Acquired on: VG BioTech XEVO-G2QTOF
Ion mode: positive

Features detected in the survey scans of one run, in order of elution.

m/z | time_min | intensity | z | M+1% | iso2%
190.050 | 2.13 | 7.8e2 | 1 | 17 | -
311.128 | 2.13 | 1.1e3 | - | - | -
197.055 | 2.13 | 4.7e2 | - | - | -
455.661 | 2.13 | 4.4e2 | - | - | -
357.239 | 2.13 | 6.1e2 | - | - | -
286.134 | 2.13 | 5.5e2 | - | - | -
281.113 | 2.14 | 1.3e3 | - | - | -
249.125 | 2.14 | 5.4e2 | - | - | -
311.124 | 2.14 | 9.4e2 | - | - | -
455.653 | 2.14 | 4.7e2 | - | - | -
225.087 | 2.14 | 9.3e2 | - | - | -
293.115 | 2.15 | 1.1e3 | - | - | -
374.110 | 2.15 | 5.9e2 | - | - | -
190.108 | 2.15 | 5.3e2 | - | - | -
271.074 | 2.15 | 4.7e2 | - | - | -
150.073 | 2.15 | 4.6e2 | - | - | -
127.070 | 2.15 | 1.1e3 | - | - | -
353.088 | 2.15 | 8.6e2 | - | - | -
357.239 | 2.15 | 5.2e2 | - | - | -
353.084 | 2.15 | 7.8e2 | - | - | -
426.029 | 2.15 | 4.5e2 | - | - | -
313.090 | 2.16 | 5.1e2 | - | - | -
259.130 | 2.16 | 5.0e2 | - | - | -
413.189 | 2.16 | 1.2e3 | 1 | 30 | -
321.095 | 2.16 | 7.4e2 | - | - | -
411.069 | 2.16 | 1.1e3 | 1 | 21 | 12
467.050 | 2.16 | 8.2e2 | - | - | -
426.019 | 2.16 | 5.4e2 | - | - | -
350.090 | 2.17 | 7.7e2 | - | - | -
353.093 | 2.17 | 5.5e2 | - | - | -
307.134 | 2.17 | 5.4e2 | - | - | -
328.194 | 2.17 | 8.9e2 | - | - | -
259.127 | 2.17 | 7.7e2 | - | - | -
371.096 | 2.17 | 7.2e2 | - | - | -
374.106 | 2.17 | 4.4e2 | - | - | -
373.107 | 2.17 | 6.3e2 | - | - | -
179.033 | 2.17 | 5.3e2 | - | - | -
186.956 | 2.17 | 4.8e2 | - | - | -
313.091 | 2.17 | 4.6e2 | - | - | -
253.153 | 2.18 | 1.2e3 | - | - | -
373.116 | 2.18 | 6.5e2 | - | - | -
181.047 | 2.18 | 5.0e2 | - | - | -
414.201 | 2.18 | 4.4e2 | - | - | -
225.088 | 2.19 | 4.6e2 | - | - | -
259.128 | 2.19 | 9.2e2 | - | - | -
414.194 | 2.19 | 5.4e2 | - | - | -
181.053 | 2.19 | 4.4e2 | - | - | -
356.099 | 2.19 | 4.6e2 | - | - | -
157.050 | 2.20 | 5.8e2 | - | - | -
370.138 | 2.20 | 5.7e2 | - | - | -
400.145 | 2.21 | 6.6e2 | - | - | -
455.652 | 2.21 | 4.9e2 | - | - | -
278.607 | 2.21 | 1.1e3 | - | - | -
501.281 | 2.21 | 4.4e2 | - | - | -
259.128 | 2.21 | 4.4e2 | - | - | -
501.261 | 2.22 | 5.0e2 | - | - | -
125.065 | 2.22 | 1.2e3 | - | - | -
501.272 | 2.22 | 6.9e2 | - | - | -
123.044 | 2.22 | 5.4e2 | - | - | -
178.050 | 2.23 | 6.6e2 | - | - | -
322.214 | 2.23 | 7.0e2 | - | - | -
308.192 | 2.23 | 4.3e2 | - | - | -
338.126 | 2.23 | 5.9e2 | - | - | -
171.064 | 2.24 | 7.2e2 | - | - | -
157.052 | 2.24 | 5.9e2 | - | - | -
338.121 | 2.24 | 5.4e2 | - | - | -
139.039 | 2.24 | 4.7e2 | - | - | -
467.050 | 2.24 | 4.2e2 | - | - | -
373.110 | 2.25 | 6.8e2 | - | - | -
606.230 | 2.25 | 1.2e3 | - | - | -
147.065 | 2.25 | 4.5e2 | - | - | -
373.114 | 2.25 | 6.3e2 | - | - | -
182.081 | 2.26 | 6.5e2 | - | - | -
157.048 | 2.26 | 4.4e2 | - | - | -
178.087 | 2.26 | 5.2e2 | - | - | -
167.068 | 2.26 | 4.4e2 | - | - | -
356.105 | 2.26 | 5.1e2 | 1 | 29 | -
589.240 | 2.27 | 1.1e3 | - | - | -
603.219 | 2.27 | 5.7e2 | - | - | -
136.075 | 2.27 | 7.3e2 | - | - | -
178.086 | 2.27 | 5.7e2 | - | - | -
455.657 | 2.28 | 4.8e2 | - | - | -
427.205 | 2.28 | 4.3e2 | - | - | -
121.065 | 2.28 | 8.5e2 | - | - | -
606.226 | 2.28 | 7.8e2 | - | - | -
182.081 | 2.28 | 6.4e2 | - | - | -
131.049 | 2.28 | 1.0e3 | - | - | -
149.059 | 2.28 | 8.5e2 | - | - | -
135.068 | 2.29 | 1.0e3 | - | - | -
158.070 | 2.29 | 8.9e2 | - | - | -
542.223 | 2.29 | 9.8e2 | - | - | -
138.091 | 2.29 | 7.2e2 | - | - | -
589.243 | 2.29 | 1.1e3 | - | - | -
198.084 | 2.29 | 6.3e2 | - | - | -
587.221 | 2.29 | 5.9e2 | - | - | -
361.139 | 2.30 | 7.3e2 | - | - | -
415.103 | 2.30 | 5.0e2 | - | - | -
198.087 | 2.30 | 4.5e2 | - | - | -
589.246 | 2.30 | 8.2e2 | - | - | -
252.143 | 2.31 | 1.2e3 | - | - | -
283.163 | 2.31 | 9.0e2 | - | - | -
137.060 | 2.31 | 5.3e2 | - | - | -
427.169 | 2.31 | 5.1e2 | - | - | -
455.654 | 2.31 | 4.4e2 | - | - | -
190.144 | 2.31 | 6.8e2 | - | - | -
165.054 | 2.31 | 6.7e2 | - | - | -
307.091 | 2.31 | 5.2e2 | - | - | -
182.983 | 2.31 | 4.8e2 | - | - | -
283.165 | 2.32 | 1.1e3 | - | - | -
557.205 | 2.32 | 8.1e2 | - | - | -
413.186 | 2.33 | 1.2e3 | - | - | -
252.138 | 2.33 | 8.0e2 | - | - | -
339.156 | 2.33 | 4.7e2 | - | - | -
619.237 | 2.33 | 6.5e2 | 1 | 50 | -
339.151 | 2.33 | 5.0e2 | - | - | -
413.192 | 2.33 | 1.1e3 | - | - | -
307.105 | 2.33 | 4.8e2 | - | - | -
188.037 | 2.33 | 1.2e3 | - | - | -
141.958 | 2.34 | 7.2e2 | - | - | -
162.572 | 2.34 | 5.4e2 | - | - | -
221.091 | 2.34 | 4.8e2 | - | - | -
324.139 | 2.34 | 4.9e2 | - | - | -
289.086 | 2.34 | 4.3e2 | - | - | -
186.957 | 2.34 | 7.2e2 | - | - | -
603.222 | 2.34 | 6.5e2 | - | - | -
210.110 | 2.34 | 5.3e2 | - | - | -
241.592 | 2.34 | 4.5e2 | - | - | -
195.063 | 2.34 | 4.3e2 | - | - | -
285.597 | 2.35 | 1.2e3 | 2 | 45 | -
428.168 | 2.35 | 8.0e2 | - | - | -
449.226 | 2.35 | 5.5e2 | - | - | -
557.211 | 2.35 | 1.4e3 | - | - | -
210.114 | 2.35 | 8.8e2 | - | - | -
481.175 | 2.35 | 7.1e2 | 1 | 37 | -
280.107 | 2.35 | 4.4e2 | - | - | -
305.064 | 2.35 | 1.2e3 | 2 | 31 | -
171.992 | 2.35 | 4.9e2 | - | - | -
483.200 | 2.35 | 4.8e2 | - | - | -
355.151 | 2.36 | 7.2e2 | - | - | -
483.182 | 2.36 | 5.2e2 | - | - | -
188.034 | 2.36 | 4.5e2 | - | - | -
221.092 | 2.36 | 1.0e3 | - | - | -
590.241 | 2.36 | 6.5e2 | - | - | -
554.190 | 2.36 | 5.1e2 | 1 | 39 | -
286.099 | 2.36 | 6.2e2 | 2 | 38 | -
382.181 | 2.36 | 5.3e2 | - | - | -
247.091 | 2.36 | 1.1e3 | - | - | -
270.593 | 2.36 | 6.7e2 | 2 | 41 | -
558.208 | 2.36 | 5.5e2 | - | - | -
557.222 | 2.37 | 7.6e2 | - | - | -
214.589 | 2.37 | 5.3e2 | - | - | -
195.577 | 2.37 | 4.3e2 | - | - | -
145.060 | 2.37 | 5.3e2 | - | - | -
483.199 | 2.37 | 6.5e2 | - | - | -
382.187 | 2.37 | 5.9e2 | - | - | -
402.202 | 2.37 | 4.4e2 | - | - | -
385.113 | 2.38 | 8.0e2 | - | - | -
607.241 | 2.38 | 6.0e2 | - | - | -
603.217 | 2.38 | 5.9e2 | - | - | -
270.595 | 2.38 | 6.6e2 | - | - | -
307.086 | 2.38 | 5.1e2 | - | - | -
423.128 | 2.38 | 5.0e2 | - | - | -
619.248 | 2.38 | 1.0e3 | - | - | -
158.118 | 2.38 | 8.0e2 | - | - | -
285.598 | 2.38 | 6.6e2 | - | - | -
384.116 | 2.38 | 6.3e2 | - | - | -
182.985 | 2.39 | 5.0e2 | - | - | -
373.111 | 2.39 | 4.4e2 | - | - | -
371.074 | 2.39 | 5.8e2 | - | - | -
139.039 | 2.40 | 1.1e3 | - | - | -
250.126 | 2.40 | 8.6e2 | - | - | -
221.119 | 2.40 | 7.8e2 | - | - | -
589.230 | 2.40 | 5.3e2 | 1 | 30 | -
137.022 | 2.40 | 4.3e2 | - | - | -
202.107 | 2.41 | 8.9e2 | - | - | -
221.096 | 2.41 | 4.9e2 | - | - | -
557.199 | 2.41 | 4.8e2 | - | - | -
322.214 | 2.41 | 4.6e2 | - | - | -
221.093 | 2.42 | 5.0e2 | - | - | -
254.147 | 2.42 | 4.3e2 | - | - | -
155.034 | 2.42 | 8.3e2 | - | - | -
619.255 | 2.42 | 5.4e2 | - | - | -
265.119 | 2.42 | 9.3e2 | - | - | -
164.042 | 2.42 | 6.9e2 | - | - | -
184.095 | 2.42 | 4.5e2 | - | - | -
502.271 | 2.43 | 6.6e2 | 1 | 21 | -
283.128 | 2.43 | 4.4e2 | - | - | -
267.131 | 2.44 | 4.3e2 | - | - | -
182.081 | 2.45 | 4.4e2 | - | - | -
373.112 | 2.45 | 4.9e2 | - | - | -
355.146 | 2.45 | 6.2e2 | - | - | -
221.128 | 2.46 | 6.3e2 | - | - | -
235.111 | 2.46 | 4.5e2 | - | - | -
203.139 | 2.46 | 1.2e3 | 1 | 18 | -
158.081 | 2.46 | 7.3e2 | - | - | -
355.103 | 2.47 | 8.8e2 | 1 | 25 | -
660.171 | 2.47 | 6.1e2 | 1 | 35 | -
603.229 | 2.47 | 5.9e2 | - | - | -
279.109 | 2.47 | 1.0e3 | - | - | -
607.241 | 2.47 | 8.1e2 | - | - | -
167.070 | 2.47 | 4.8e2 | - | - | -
355.097 | 2.47 | 5.8e2 | - | - | -
335.159 | 2.48 | 5.9e2 | - | - | -
355.111 | 2.48 | 4.7e2 | - | - | -
193.072 | 2.48 | 5.6e2 | - | - | -
130.966 | 2.49 | 8.7e2 | - | - | -
355.103 | 2.49 | 7.6e2 | - | - | -
603.219 | 2.49 | 8.1e2 | - | - | -
335.163 | 2.49 | 7.1e2 | - | - | -
658.158 | 2.49 | 6.6e2 | 1 | 42 | -
398.181 | 2.49 | 5.3e2 | - | - | -
603.208 | 2.49 | 4.8e2 | - | - | -
253.146 | 2.50 | 4.5e2 | - | - | -
606.252 | 2.50 | 9.2e2 | - | - | -
335.159 | 2.50 | 6.4e2 | - | - | -
219.051 | 2.50 | 5.2e2 | - | - | -
250.134 | 2.50 | 4.3e2 | - | - | -
147.044 | 2.50 | 1.1e3 | - | - | -
182.985 | 2.50 | 4.5e2 | - | - | -
218.116 | 2.51 | 8.8e2 | - | - | -
185.043 | 2.51 | 4.4e2 | - | - | -
186.956 | 2.53 | 5.3e2 | - | - | -
153.056 | 2.54 | 9.4e2 | - | - | -
195.065 | 2.55 | 9.1e2 | - | - | -
178.050 | 2.55 | 5.6e2 | - | - | -
213.073 | 2.55 | 5.7e2 | - | - | -
153.054 | 2.56 | 1.1e3 | - | - | -
282.103 | 2.56 | 4.9e2 | - | - | -
199.061 | 2.56 | 5.5e2 | - | - | -
186.955 | 2.57 | 6.5e2 | - | - | -
180.102 | 2.57 | 1.2e3 | - | - | -
278.610 | 2.57 | 5.1e2 | - | - | -
162.040 | 2.57 | 4.3e2 | - | - | -
213.077 | 2.58 | 6.1e2 | - | - | -
135.102 | 2.58 | 8.9e2 | - | - | -
282.105 | 2.58 | 4.5e2 | - | - | -
449.167 | 2.58 | 5.0e2 | - | - | -
252.139 | 2.58 | 5.1e2 | - | - | -
195.063 | 2.58 | 5.0e2 | - | - | -
606.231 | 2.59 | 5.1e2 | - | - | -
235.143 | 2.59 | 5.6e2 | - | - | -
213.075 | 2.59 | 4.5e2 | - | - | -
127.075 | 2.59 | 4.5e2 | - | - | -
373.189 | 2.60 | 7.6e2 | - | - | -
257.649 | 2.61 | 5.7e2 | - | - | -
186.956 | 2.61 | 4.6e2 | - | - | -
155.034 | 2.63 | 4.6e2 | - | - | -
589.239 | 2.63 | 1.1e3 | 1 | 32 | -
404.227 | 2.63 | 1.0e3 | - | - | -
589.243 | 2.63 | 7.2e2 | 1 | 49 | -
705.169 | 2.64 | 1.0e3 | - | - | -
691.180 | 2.64 | 5.2e2 | - | - | -
499.108 | 2.64 | 5.2e2 | - | - | -
518.152 | 2.64 | 4.7e2 | - | - | -
736.158 | 2.65 | 5.2e2 | - | - | -
454.143 | 2.65 | 5.9e2 | - | - | -
404.218 | 2.65 | 4.8e2 | - | - | -
726.224 | 2.65 | 6.1e2 | - | - | -
490.252 | 2.65 | 4.4e2 | - | - | -
224.127 | 2.66 | 5.0e2 | - | - | -
1416.374 | 2.66 | 4.8e2 | - | - | -
803.152 | 2.66 | 7.2e2 | - | - | -
747.156 | 2.66 | 6.1e2 | 1 | 33 | 27
137.060 | 2.66 | 9.8e2 | - | - | -
735.655 | 2.66 | 7.7e2 | - | - | -
736.147 | 2.66 | 7.6e2 | - | - | -
706.171 | 2.66 | 6.2e2 | - | - | -
224.132 | 2.66 | 4.8e2 | - | - | -
354.119 | 2.66 | 4.3e2 | - | - | -
267.158 | 2.66 | 6.1e2 | - | - | -
691.188 | 2.66 | 7.4e2 | - | - | -
736.661 | 2.67 | 5.3e2 | - | - | -
804.154 | 2.67 | 4.8e2 | - | - | -
708.180 | 2.67 | 9.9e2 | - | - | -
178.056 | 2.67 | 4.3e2 | - | - | -
762.108 | 2.67 | 6.1e2 | - | - | -
735.645 | 2.67 | 5.8e2 | - | - | -
1417.380 | 2.67 | 8.6e2 | 1 | 78 | -
243.086 | 2.68 | 5.9e2 | - | - | -
356.104 | 2.68 | 1.4e3 | 1 | 14 | -
223.133 | 2.68 | 1.0e3 | 1 | 18 | -
691.194 | 2.68 | 6.2e2 | - | - | -
341.066 | 2.68 | 1.4e3 | 1 | 19 | -
164.042 | 2.68 | 1.0e3 | - | - | -
711.181 | 2.68 | 5.9e2 | - | - | -
973.349 | 2.68 | 5.6e2 | - | - | -
323.057 | 2.68 | 5.5e2 | - | - | -
803.136 | 2.68 | 1.4e3 | - | - | -
707.201 | 2.68 | 8.2e2 | - | - | -
183.064 | 2.68 | 5.2e2 | - | - | -
619.251 | 2.69 | 6.8e2 | 1 | 65 | -
708.173 | 2.69 | 7.1e2 | - | - | -
691.187 | 2.69 | 7.6e2 | - | - | -
973.334 | 2.69 | 5.4e2 | - | - | -
110.021 | 2.69 | 4.6e2 | - | - | -
726.224 | 2.69 | 4.3e2 | - | - | -
619.242 | 2.70 | 5.2e2 | - | - | -
605.244 | 2.70 | 5.2e2 | - | - | -
691.200 | 2.70 | 9.1e2 | - | - | -
236.147 | 2.70 | 8.3e2 | - | - | -
589.243 | 2.71 | 8.4e2 | - | - | -
182.985 | 2.71 | 4.8e2 | - | - | -
684.242 | 2.71 | 8.0e2 | 1 | 36 | -
762.103 | 2.71 | 5.7e2 | - | - | -
450.197 | 2.71 | 5.1e2 | - | - | -
589.239 | 2.72 | 1.3e3 | - | - | -
684.230 | 2.72 | 8.1e2 | - | - | -
808.111 | 2.73 | 1.3e3 | - | - | -
661.168 | 2.73 | 8.5e2 | - | - | -
320.170 | 2.73 | 7.1e2 | - | - | -
141.957 | 2.73 | 6.3e2 | - | - | -
747.148 | 2.73 | 7.2e2 | - | - | -
402.572 | 2.73 | 4.4e2 | - | - | -
662.180 | 2.73 | 5.4e2 | - | - | -
341.064 | 2.73 | 4.3e2 | - | - | -
320.176 | 2.74 | 4.5e2 | - | - | -
619.253 | 2.74 | 1.1e3 | - | - | -
763.109 | 2.74 | 5.1e2 | - | - | -
518.139 | 2.74 | 6.2e2 | - | - | -
158.118 | 2.74 | 4.3e2 | - | - | -
266.156 | 2.74 | 9.8e2 | - | - | -
808.115 | 2.75 | 1.4e3 | 1 | 48 | -
290.113 | 2.75 | 4.8e2 | - | - | -
762.105 | 2.75 | 9.0e2 | - | - | -
693.185 | 2.75 | 4.5e2 | - | - | -
449.194 | 2.75 | 1.2e3 | - | - | -
726.230 | 2.75 | 5.1e2 | - | - | -
803.126 | 2.75 | 9.7e2 | 1 | 51 | -
662.168 | 2.75 | 8.9e2 | - | - | -
747.161 | 2.75 | 5.9e2 | - | - | -
243.167 | 2.75 | 5.3e2 | - | - | -
619.249 | 2.75 | 9.8e2 | 1 | 56 | -
402.574 | 2.75 | 9.0e2 | - | - | -
808.097 | 2.75 | 6.5e2 | - | - | -
736.163 | 2.75 | 6.3e2 | 2 | 59 | -
692.183 | 2.76 | 1.4e3 | - | - | -
110.020 | 2.76 | 7.4e2 | - | - | -
273.061 | 2.76 | 9.0e2 | - | - | -
674.150 | 2.76 | 8.2e2 | - | - | -
736.154 | 2.76 | 7.2e2 | - | - | -
659.146 | 2.76 | 5.9e2 | - | - | -
290.117 | 2.76 | 5.1e2 | - | - | -
808.114 | 2.76 | 1.1e3 | - | - | -
727.217 | 2.76 | 5.1e2 | - | - | -
403.074 | 2.76 | 4.4e2 | - | - | -
449.200 | 2.76 | 8.0e2 | - | - | -
141.959 | 2.76 | 5.8e2 | - | - | -
674.138 | 2.76 | 4.4e2 | - | - | -
705.199 | 2.76 | 4.4e2 | - | - | -
708.189 | 2.76 | 8.1e2 | - | - | -
726.222 | 2.77 | 5.3e2 | - | - | -
518.147 | 2.77 | 5.0e2 | - | - | -
196.097 | 2.77 | 4.3e2 | - | - | -
804.130 | 2.77 | 4.8e2 | - | - | -
711.213 | 2.77 | 6.6e2 | - | - | -
449.194 | 2.77 | 5.4e2 | - | - | -
674.157 | 2.77 | 1.1e3 | - | - | -
692.158 | 2.77 | 1.1e3 | 1 | 30 | -
518.130 | 2.78 | 7.1e2 | - | - | -
515.122 | 2.78 | 1.2e3 | - | - | -
705.163 | 2.78 | 7.0e2 | 1 | 35 | -
659.177 | 2.78 | 5.4e2 | - | - | -
251.139 | 2.78 | 1.0e3 | 1 | 18 | -
762.123 | 2.78 | 6.3e2 | - | - | -
288.115 | 2.78 | 5.1e2 | - | - | -
692.197 | 2.78 | 9.8e2 | 1 | 25 | -
676.162 | 2.78 | 4.4e2 | - | - | -
518.137 | 2.79 | 5.1e2 | - | - | -
674.140 | 2.79 | 4.9e2 | 1 | 37 | -
251.141 | 2.79 | 8.3e2 | 1 | 22 | -
708.194 | 2.79 | 6.5e2 | - | - | -
659.161 | 2.79 | 1.3e3 | - | - | -
707.199 | 2.79 | 1.3e3 | - | - | -
295.058 | 2.79 | 4.7e2 | - | - | -
913.294 | 2.80 | 1.2e3 | - | - | -
674.152 | 2.80 | 1.2e3 | 1 | 31 | -
914.312 | 2.80 | 5.3e2 | - | - | -
448.200 | 2.80 | 4.9e2 | - | - | -
692.183 | 2.80 | 1.0e3 | - | - | -
567.245 | 2.80 | 7.5e2 | - | - | -
515.106 | 2.80 | 5.2e2 | - | - | -
413.146 | 2.80 | 5.3e2 | 1 | 42 | -
911.268 | 2.80 | 4.4e2 | - | - | -
146.059 | 2.81 | 7.6e2 | - | - | -
401.108 | 2.81 | 4.9e2 | - | - | -
261.144 | 2.81 | 4.7e2 | - | - | -
281.097 | 2.81 | 6.6e2 | - | - | -
759.263 | 2.82 | 5.5e2 | - | - | -
913.272 | 2.82 | 7.3e2 | 1 | 65 | -
413.140 | 2.82 | 7.8e2 | - | - | -
448.192 | 2.82 | 4.6e2 | - | - | -
281.099 | 2.82 | 4.5e2 | - | - | -
396.048 | 2.82 | 5.7e2 | - | - | -
705.173 | 2.82 | 5.7e2 | - | - | -
450.197 | 2.83 | 1.0e3 | - | - | -
198.090 | 2.83 | 8.2e2 | - | - | -
913.292 | 2.83 | 6.7e2 | - | - | -
383.135 | 2.83 | 5.0e2 | - | - | -
727.298 | 2.83 | 4.5e2 | - | - | -
401.102 | 2.83 | 7.0e2 | - | - | -
